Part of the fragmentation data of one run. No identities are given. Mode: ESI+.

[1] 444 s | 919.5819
n|peak_mz|rel_int [%]
1|919.580|100
2|915.613|1
3|864.517|1
4|863.511|2
5|754.470|1
6|753.468|1

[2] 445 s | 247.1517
n|peak_mz|rel_int [%]
1|165.091|10
2|154.051|7
3|148.063|25
4|125.066|4
5|124.061|100
6|120.054|9
7|107.031|6
8|83.028|6

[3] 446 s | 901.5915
n|peak_mz|rel_int [%]
1|901.591|100
2|565.442|2
3|517.242|1
4|500.231|2
5|499.226|1
6|471.233|2
7|443.162|2
8|405.108|1
9|398.159|1
10|397.165|2
11|387.097|1
12|194.987|2

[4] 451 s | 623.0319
n|peak_mz|rel_int [%]
1|623.031|80
2|558.015|31
3|541.007|8
4|540.003|100
5|477.985|39
6|475.988|23
7|457.979|7
8|455.983|21
9|415.966|14
10|413.971|14
11|395.959|5
12|393.963|25
13|373.958|5
14|351.950|11
15|331.944|14
16|329.947|5
17|289.931|8
18|269.923|5

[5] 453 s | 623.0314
n|peak_mz|rel_int [%]
1|623.032|75
2|558.015|34
3|541.006|8
4|540.004|100
5|477.986|39
6|475.989|23
7|457.980|8
8|455.983|21
9|415.966|14
10|413.971|14
11|393.963|21
12|353.948|5
13|351.952|9
14|331.944|14
15|291.927|5
16|290.916|5
17|289.931|7
18|269.923|6

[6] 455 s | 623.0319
n|peak_mz|rel_int [%]
1|623.031|74
2|558.015|34
3|541.006|8
4|540.004|100
5|477.986|38
6|475.990|23
7|457.980|6
8|455.983|22
9|415.966|13
10|413.971|14
11|393.964|24
12|373.957|5
13|351.951|10
14|333.940|5
15|331.944|12
16|290.915|5
17|289.931|7
18|287.934|5

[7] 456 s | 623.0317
n|peak_mz|rel_int [%]
1|623.031|83
2|558.015|30
3|541.006|10
4|540.004|100
5|477.986|35
6|475.990|24
7|457.977|8
8|455.983|20
9|415.966|16
10|413.971|15
11|393.964|26
12|353.947|5
13|351.951|11
14|331.944|15
15|291.926|5
16|289.931|8
17|287.935|5
18|269.923|6

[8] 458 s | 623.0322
n|peak_mz|rel_int [%]
1|623.031|74
2|558.015|34
3|541.007|9
4|540.004|100
5|477.985|36
6|475.989|23
7|457.979|6
8|455.982|20
9|415.967|16
10|413.970|14
11|395.959|5
12|393.962|27
13|353.948|5
14|351.951|10
15|331.944|11
16|290.915|6
17|289.932|8
18|269.923|6

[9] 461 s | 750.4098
n|peak_mz|rel_int [%]
1|713.399|4
2|712.387|22
3|711.380|71
4|710.386|57
5|709.381|100
6|693.356|3
7|580.462|10
8|579.460|24
9|198.955|9
10|105.043|5

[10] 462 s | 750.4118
n|peak_mz|rel_int [%]
1|713.387|3
2|712.383|27
3|711.381|58
4|710.386|52
5|709.382|100
6|693.352|4
7|580.459|4
8|579.457|16
9|198.954|4

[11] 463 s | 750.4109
n|peak_mz|rel_int [%]
1|713.385|4
2|712.386|23
3|711.383|52
4|710.387|40
5|709.383|100
6|693.355|3
7|580.462|4
8|579.460|9
9|198.955|4
10|124.061|5

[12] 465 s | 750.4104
n|peak_mz|rel_int [%]
1|713.390|4
2|712.384|24
3|711.382|65
4|710.384|48
5|709.382|100
6|580.455|3
7|579.457|7
8|198.956|5
9|124.061|7
10|122.070|4

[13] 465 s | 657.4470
n|peak_mz|rel_int [%]
1|657.446|19
2|655.431|100
3|546.455|9
4|545.453|26
5|524.474|5
6|523.469|21
7|462.304|8
8|461.295|30
9|460.291|85
10|446.268|10
11|445.265|32
12|443.281|4
13|417.230|6
14|415.214|8
15|283.254|5
16|207.192|4
17|194.983|9
18|134.958|28

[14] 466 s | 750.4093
n|peak_mz|rel_int [%]
1|712.385|26
2|711.378|62
3|710.384|48
4|709.382|100
5|198.954|4
6|124.060|6

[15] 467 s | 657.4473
n|peak_mz|rel_int [%]
1|657.445|21
2|655.565|5
3|655.433|100
4|655.357|5
5|593.464|8
6|547.470|9
7|546.460|12
8|545.451|36
9|524.476|17
10|523.468|33
11|461.294|22
12|460.294|73
13|446.274|8
14|445.264|28
15|415.220|8
16|194.986|12
17|134.957|38
18|95.055|6

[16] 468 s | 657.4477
n|peak_mz|rel_int [%]
1|657.451|29
2|655.433|99
3|593.474|7
4|546.455|17
5|545.450|28
6|525.471|10
7|524.472|21
8|523.467|32
9|495.256|7
10|461.291|25
11|460.292|100
12|445.267|40
13|194.984|9
14|152.968|7
15|151.126|7
16|134.957|50
17|111.091|7
18|109.074|8

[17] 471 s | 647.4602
n|peak_mz|rel_int [%]
1|647.460|100
2|645.544|4
3|644.513|3
4|609.421|5
5|608.421|14
6|592.404|4
7|591.394|5
8|585.537|4
9|523.470|2
10|442.294|6
11|441.287|20
12|403.235|3
13|348.171|3
14|347.167|15
15|292.102|3
16|291.106|8
17|147.092|11
18|123.015|2

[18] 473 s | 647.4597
n|peak_mz|rel_int [%]
1|647.460|100
2|645.545|2
3|609.428|6
4|608.422|11
5|593.475|2
6|591.390|3
7|442.291|7
8|441.289|20
9|423.200|2
10|403.232|3
11|385.232|2
12|348.176|6
13|347.168|19
14|329.155|2
15|291.104|10
16|235.038|3
17|189.146|3
18|147.093|8

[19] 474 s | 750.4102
n|peak_mz|rel_int [%]
1|713.386|4
2|712.383|23
3|711.382|58
4|710.387|46
5|709.381|100

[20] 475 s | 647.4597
n|peak_mz|rel_int [%]
1|647.460|100
2|645.557|5
3|609.419|3
4|608.422|10
5|591.394|7
6|442.287|7
7|441.286|28
8|423.196|3
9|403.233|3
10|385.219|2
11|348.174|5
12|347.168|17
13|292.106|4
14|291.101|8
15|189.144|6
16|161.110|3
17|147.095|5

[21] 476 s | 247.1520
n|peak_mz|rel_int [%]
1|189.094|3
2|165.090|10
3|154.050|3
4|148.064|21
5|125.063|6
6|124.061|100
7|120.053|7
8|107.032|10
9|83.029|5

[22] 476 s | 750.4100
n|peak_mz|rel_int [%]
1|713.386|4
2|712.383|21
3|711.384|57
4|710.385|48
5|709.383|100

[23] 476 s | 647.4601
n|peak_mz|rel_int [%]
1|647.457|100
2|645.558|5
3|609.424|6
4|608.419|16
5|592.386|2
6|591.408|3
7|585.533|3
8|523.472|4
9|442.286|5
10|441.286|17
11|386.222|2
12|385.220|4
13|348.169|2
14|347.167|16
15|291.102|8
16|235.033|3
17|189.140|2
18|147.094|2

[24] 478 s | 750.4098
n|peak_mz|rel_int [%]
1|713.388|4
2|712.385|22
3|711.383|56
4|710.385|48
5|709.382|100
6|311.285|4
7|283.253|5

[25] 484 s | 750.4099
n|peak_mz|rel_int [%]
1|713.386|4
2|712.384|18
3|711.382|50
4|710.385|44
5|709.382|100

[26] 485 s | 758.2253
n|peak_mz|rel_int [%]
1|677.587|13
2|676.584|33
3|429.085|18
4|417.023|11
5|415.029|32
6|360.020|17
7|359.020|60
8|355.059|20
9|341.010|14
10|301.046|16
11|300.050|25
12|299.051|100
13|281.039|23
14|239.080|20
15|225.027|25
16|221.068|18
17|167.035|33
18|149.022|28

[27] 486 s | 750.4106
n|peak_mz|rel_int [%]
1|713.383|4
2|712.386|22
3|711.382|55
4|710.386|51
5|709.383|100
6|693.355|3
7|311.286|4
8|283.252|5

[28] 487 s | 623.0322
n|peak_mz|rel_int [%]
1|623.032|89
2|558.015|34
3|541.004|10
4|540.003|100
5|477.985|40
6|475.991|19
7|457.978|8
8|455.984|19
9|415.967|15
10|413.972|18
11|395.958|6
12|393.964|28
13|373.956|7
14|351.950|10
15|331.943|16
16|289.929|8
17|269.924|7
18|125.966|5

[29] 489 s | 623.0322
n|peak_mz|rel_int [%]
1|623.032|85
2|558.015|38
3|541.009|11
4|540.003|100
5|477.986|40
6|475.990|21
7|457.977|9
8|455.984|25
9|415.965|13
10|413.969|20
11|393.963|29
12|351.951|11
13|331.944|14
14|329.949|7
15|289.932|7
16|287.937|5
17|269.924|5
18|125.965|5

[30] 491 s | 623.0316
n|peak_mz|rel_int [%]
1|623.031|80
2|558.016|30
3|541.008|10
4|540.004|100
5|477.986|39
6|475.990|22
7|457.981|8
8|455.983|21
9|415.968|14
10|413.973|15
11|393.964|20
12|353.950|5
13|351.952|11
14|331.943|15
15|329.951|6
16|289.932|8
17|287.934|5
18|269.922|6

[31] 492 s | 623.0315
n|peak_mz|rel_int [%]
1|623.033|78
2|558.015|28
3|541.005|10
4|540.004|100
5|477.986|40
6|475.990|24
7|457.980|6
8|455.982|19
9|415.966|14
10|413.972|15
11|395.960|5
12|393.964|23
13|353.945|6
14|351.952|8
15|331.944|11
16|289.932|8
17|287.935|5
18|269.923|5

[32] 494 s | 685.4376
n|peak_mz|rel_int [%]
1|685.437|100
2|683.420|2

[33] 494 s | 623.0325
n|peak_mz|rel_int [%]
1|623.031|86
2|558.015|30
3|541.010|8
4|540.004|100
5|477.987|33
6|475.991|20
7|457.980|6
8|455.983|21
9|415.966|12
10|413.972|11
11|393.963|19
12|373.956|6
13|353.949|5
14|351.951|9
15|331.943|13
16|290.916|5
17|289.929|8
18|287.936|5

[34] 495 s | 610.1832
n|peak_mz|rel_int [%]
1|419.992|9
2|418.992|10
3|401.976|13
4|400.976|9
5|357.060|20
6|356.062|37
7|355.061|100
8|299.052|36
9|285.998|14
10|284.998|41
11|281.038|16
12|267.985|11
13|266.984|17
14|239.080|47
15|225.026|9
16|221.065|14
17|167.032|20
18|149.021|15

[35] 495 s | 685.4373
n|peak_mz|rel_int [%]
1|685.437|100

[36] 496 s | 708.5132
n|peak_mz|rel_int [%]
1|705.471|4
2|665.469|6
3|664.459|35
4|663.456|55
5|609.396|9
6|608.392|42
7|607.392|99
8|553.339|7
9|552.328|36
10|551.326|100
11|537.481|5
12|497.267|6
13|496.264|27
14|495.262|85
15|440.203|5
16|439.196|24
17|383.138|5

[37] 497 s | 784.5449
n|peak_mz|rel_int [%]
1|665.449|4
2|664.459|15
3|663.454|49
4|609.397|6
5|608.395|28
6|607.393|74
7|552.328|24
8|551.327|69
9|496.268|22
10|495.263|55
11|440.207|4
12|439.201|10
13|125.064|8
14|124.061|100
15|123.075|13
16|122.071|68
17|106.046|7
18|105.042|71

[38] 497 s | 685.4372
n|peak_mz|rel_int [%]
1|685.437|100

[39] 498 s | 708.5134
n|peak_mz|rel_int [%]
1|665.457|7
2|664.457|36
3|663.455|73
4|609.398|12
5|608.394|40
6|607.390|100
7|553.337|7
8|552.330|42
9|551.327|98
10|497.264|6
11|496.266|34
12|495.263|87
13|440.204|6
14|439.198|18
15|383.131|4

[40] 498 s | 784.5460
n|peak_mz|rel_int [%]
1|665.464|6
2|664.458|24
3|663.452|36
4|609.398|6
5|608.391|28
6|607.392|56
7|553.332|8
8|552.328|33
9|551.327|80
10|496.266|14
11|495.262|50
12|439.199|7
13|125.064|6
14|124.061|100
15|123.071|7
16|122.070|71
17|106.045|9
18|105.041|69

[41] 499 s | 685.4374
n|peak_mz|rel_int [%]
1|685.437|100

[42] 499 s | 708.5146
n|peak_mz|rel_int [%]
1|665.465|6
2|664.459|30
3|663.454|52
4|609.399|7
5|608.394|33
6|607.390|75
7|553.334|7
8|552.330|37
9|551.327|100
10|496.264|25
11|495.262|86
12|440.199|4
13|439.199|17

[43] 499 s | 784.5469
n|peak_mz|rel_int [%]
1|664.459|19
2|663.456|41
3|609.390|6
4|608.394|27
5|607.391|68
6|553.330|5
7|552.331|28
8|551.328|76
9|497.274|4
10|496.267|17
11|495.264|53
12|439.196|7
13|125.063|7
14|124.061|100
15|123.072|6
16|122.070|71
17|106.047|5
18|105.042|64

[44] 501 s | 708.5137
n|peak_mz|rel_int [%]
1|665.460|5
2|664.460|29
3|663.455|58
4|609.398|8
5|608.395|34
6|607.390|86
7|553.338|9
8|552.330|36
9|551.327|100
10|497.271|6
11|496.264|29
12|495.263|92
13|440.204|5
14|439.197|15

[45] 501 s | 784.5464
n|peak_mz|rel_int [%]
1|665.458|5
2|664.460|23
3|663.454|38
4|609.394|5
5|608.394|26
6|607.390|61
7|552.331|30
8|551.328|72
9|496.269|16
10|495.264|53
11|440.200|3
12|439.196|11
13|125.063|7
14|124.061|100
15|123.073|6
16|122.070|59
17|106.045|5
18|105.042|57

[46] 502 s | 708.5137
n|peak_mz|rel_int [%]
1|665.462|5
2|664.457|32
3|663.454|48
4|609.395|9
5|608.392|39
6|607.390|93
7|553.330|8
8|552.330|42
9|551.326|100
10|497.268|5
11|496.266|28
12|495.263|83
13|440.198|3
14|439.198|13
15|383.131|3

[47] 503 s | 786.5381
n|peak_mz|rel_int [%]
1|664.457|19
2|663.453|41
3|609.399|4
4|608.395|25
5|607.390|62
6|553.330|5
7|552.332|27
8|551.327|66
9|497.278|4
10|496.264|22
11|495.263|60
12|439.199|10
13|125.063|9
14|124.061|100
15|123.069|6
16|122.070|62
17|106.047|3
18|105.042|65

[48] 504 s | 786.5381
n|peak_mz|rel_int [%]
1|664.457|22
2|663.456|36
3|608.395|28
4|607.391|53
5|553.334|8
6|552.330|21
7|551.328|77
8|496.270|18
9|495.262|57
10|439.198|6
11|125.062|8
12|124.061|100
13|123.072|8
14|122.070|56
15|106.046|5
16|105.042|58

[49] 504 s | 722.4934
n|peak_mz|rel_int [%]
1|686.441|34
2|685.437|100
3|664.458|3
4|663.453|5
5|608.395|5
6|607.391|10
7|552.329|4
8|551.326|12
9|496.267|4
10|495.263|13

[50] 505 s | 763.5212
n|peak_mz|rel_int [%]
1|664.461|5
2|664.323|5
3|663.455|16
4|608.396|7
5|607.391|19
6|552.339|3
7|551.323|22
8|496.268|4
9|495.263|30
10|103.102|3
11|102.099|15
12|102.044|6
13|101.042|100
14|98.043|4

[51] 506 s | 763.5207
n|peak_mz|rel_int [%]
1|664.458|5
2|664.329|5
3|663.461|13
4|608.399|8
5|607.393|16
6|552.336|4
7|551.326|21
8|496.263|6
9|495.260|20
10|102.099|12
11|102.045|4
12|101.042|100
13|59.025|4

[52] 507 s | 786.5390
n|peak_mz|rel_int [%]
1|665.460|4
2|664.454|18
3|663.453|29
4|609.398|5
5|608.394|23
6|607.390|45
7|553.331|3
8|552.331|23
9|551.327|59
10|496.265|15
11|495.263|47
12|439.199|10
13|125.063|9
14|124.061|100
15|123.073|5
16|122.071|57
17|106.044|5
18|105.042|50

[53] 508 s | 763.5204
n|peak_mz|rel_int [%]
1|679.432|5
2|664.321|5
3|663.446|10
4|608.394|10
5|607.390|18
6|552.328|8
7|551.330|20
8|497.281|4
9|496.257|5
10|495.261|13
11|102.099|15
12|102.045|6
13|101.042|100

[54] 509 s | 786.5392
n|peak_mz|rel_int [%]
1|665.469|4
2|664.456|16
3|663.456|40
4|609.397|6
5|608.396|25
6|607.391|56
7|553.335|6
8|552.330|31
9|551.327|61
10|496.267|19
11|495.263|48
12|439.198|7
13|125.063|7
14|124.061|100
15|124.012|5
16|123.072|5
17|122.070|63
18|105.042|62

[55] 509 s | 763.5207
n|peak_mz|rel_int [%]
1|664.454|3
2|663.452|11
3|608.396|5
4|607.393|13
5|552.326|4
6|551.329|15
7|496.273|5
8|495.262|14
9|102.099|10
10|102.045|5
11|101.042|100
12|100.082|3
13|98.044|3

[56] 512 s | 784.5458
n|peak_mz|rel_int [%]
1|665.459|5
2|664.461|10
3|663.452|29
4|609.401|5
5|608.392|17
6|607.389|49
7|553.334|7
8|552.334|21
9|551.326|61
10|496.268|19
11|495.262|57
12|440.206|5
13|439.194|6
14|125.065|8
15|124.061|100
16|122.070|90
17|106.045|11
18|105.042|90

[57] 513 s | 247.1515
n|peak_mz|rel_int [%]
1|165.094|15
2|148.063|29
3|125.065|6
4|124.061|100
5|107.032|12
6|83.028|3

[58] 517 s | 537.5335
n|peak_mz|rel_int [%]
1|300.297|6
2|299.294|15
3|284.276|4
4|283.269|24
5|282.267|100
6|281.283|14
7|256.250|4

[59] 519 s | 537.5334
n|peak_mz|rel_int [%]
1|299.294|16
2|283.270|24
3|282.267|100
4|281.282|17

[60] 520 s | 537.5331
n|peak_mz|rel_int [%]
1|299.294|16
2|283.271|20
3|282.266|100
4|281.283|14

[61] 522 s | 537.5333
n|peak_mz|rel_int [%]
1|300.297|6
2|299.294|17
3|283.269|19
4|282.267|100
5|281.283|16

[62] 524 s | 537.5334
n|peak_mz|rel_int [%]
1|311.287|5
2|300.298|6
3|299.294|17
4|283.270|14
5|282.267|100
6|281.283|12
7|256.249|7
8|175.012|3
9|158.942|6

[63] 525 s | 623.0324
n|peak_mz|rel_int [%]
1|623.031|82
2|558.014|35
3|541.008|8
4|540.004|100
5|477.986|37
6|475.990|27
7|457.982|7
8|455.982|20
9|415.966|11
10|413.969|14
11|393.966|23
12|373.954|6
13|351.948|9
14|331.944|12
15|292.911|6
16|289.935|7
17|269.924|5
18|125.968|5

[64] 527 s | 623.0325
n|peak_mz|rel_int [%]
1|623.031|86
2|558.016|40
3|541.006|14
4|540.003|100
5|478.986|7
6|477.985|41
7|475.987|25
8|457.978|10
9|455.985|29
10|415.970|14
11|413.969|20
12|411.976|6
13|395.956|7
14|393.963|38
15|351.953|14
16|334.923|8
17|331.943|11
18|290.915|7

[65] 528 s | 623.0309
n|peak_mz|rel_int [%]
1|623.032|82
2|558.017|30
3|541.009|9
4|540.004|100
5|477.984|43
6|475.990|18
7|457.980|7
8|455.984|18
9|415.966|10
10|413.971|12
11|393.964|14
12|353.940|6
13|351.950|14
14|333.937|6
15|331.948|12
16|311.935|5
17|289.928|7
18|287.932|7

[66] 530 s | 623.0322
n|peak_mz|rel_int [%]
1|623.032|97
2|558.015|43
3|541.005|16
4|540.004|100
5|478.991|7
6|477.984|50
7|475.995|26
8|455.979|26
9|415.968|25
10|413.971|19
11|395.960|9
12|393.965|33
13|391.966|8
14|352.938|7
15|351.951|11
16|331.943|14
17|290.916|8
18|289.928|11

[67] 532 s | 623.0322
n|peak_mz|rel_int [%]
1|623.034|90
2|558.014|32
3|541.007|13
4|540.005|100
5|477.986|39
6|475.993|24
7|457.981|5
8|455.983|21
9|415.967|13
10|413.971|19
11|393.962|24
12|373.958|5
13|351.946|9
14|331.945|9
15|329.951|7
16|289.931|6
17|287.932|6
18|245.925|5

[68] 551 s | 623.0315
n|peak_mz|rel_int [%]
1|623.032|79
2|558.014|35
3|541.004|10
4|540.004|100
5|477.986|37
6|475.991|23
7|457.980|7
8|455.981|21
9|415.967|15
10|413.969|16
11|393.964|24
12|373.959|6
13|351.951|11
14|333.941|6
15|331.941|13
16|291.927|7
17|289.932|7
18|269.925|5

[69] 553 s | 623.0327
n|peak_mz|rel_int [%]
1|623.032|88
2|558.014|38
3|541.010|9
4|540.004|100
5|477.985|39
6|475.992|24
7|457.978|7
8|455.984|22
9|415.969|14
10|413.971|13
11|393.964|25
12|353.946|6
13|351.952|11
14|331.944|15
15|329.947|6
16|289.932|9
17|269.923|6
18|125.965|6

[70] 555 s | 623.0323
n|peak_mz|rel_int [%]
1|623.031|84
2|558.017|31
3|541.008|10
4|540.005|100
5|477.986|40
6|475.990|23
7|457.979|7
8|455.982|22
9|415.967|17
10|413.969|13
11|395.960|8
12|393.964|22
13|353.946|7
14|351.951|7
15|331.943|12
16|289.930|7
17|226.934|6
18|200.934|7

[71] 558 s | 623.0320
n|peak_mz|rel_int [%]
1|623.032|96
2|558.016|34
3|541.005|12
4|540.004|100
5|477.985|38
6|475.988|20
7|457.978|6
8|455.984|20
9|415.966|13
10|413.970|10
11|395.960|5
12|393.962|19
13|353.946|6
14|351.950|7
15|333.941|5
16|331.942|12
17|289.932|8
18|269.923|6

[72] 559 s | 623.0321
n|peak_mz|rel_int [%]
1|623.032|83
2|558.015|30
3|541.006|8
4|540.005|100
5|477.985|41
6|475.989|24
7|457.977|7
8|455.982|22
9|415.968|14
10|413.970|14
11|395.962|5
12|393.964|24
13|373.955|6
14|353.946|5
15|351.953|8
16|331.945|12
17|329.949|5
18|289.930|7

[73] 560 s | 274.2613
n|peak_mz|rel_int [%]
1|274.261|100
2|256.250|16
3|254.230|9
4|230.232|9
5|213.095|5
6|212.219|8
7|202.856|6
8|106.059|6
9|88.045|14

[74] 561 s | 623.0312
n|peak_mz|rel_int [%]
1|623.033|71
2|558.015|33
3|541.006|8
4|540.004|100
5|477.985|38
6|475.989|23
7|457.979|7
8|455.983|20
9|415.967|15
10|413.971|16
11|393.964|25
12|353.949|5
13|351.951|8
14|333.942|5
15|331.944|12
16|311.934|5
17|289.931|8
18|287.936|5

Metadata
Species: Micrococcus sp.
Instrument: impact HD
Sample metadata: material: culture extract of skin isolate; medium: TSB; setting: human skin isolate; extract: SPE HLB, 100% MeOH elution
Dataset: Human Skin Microbiome Isolates
MassIVE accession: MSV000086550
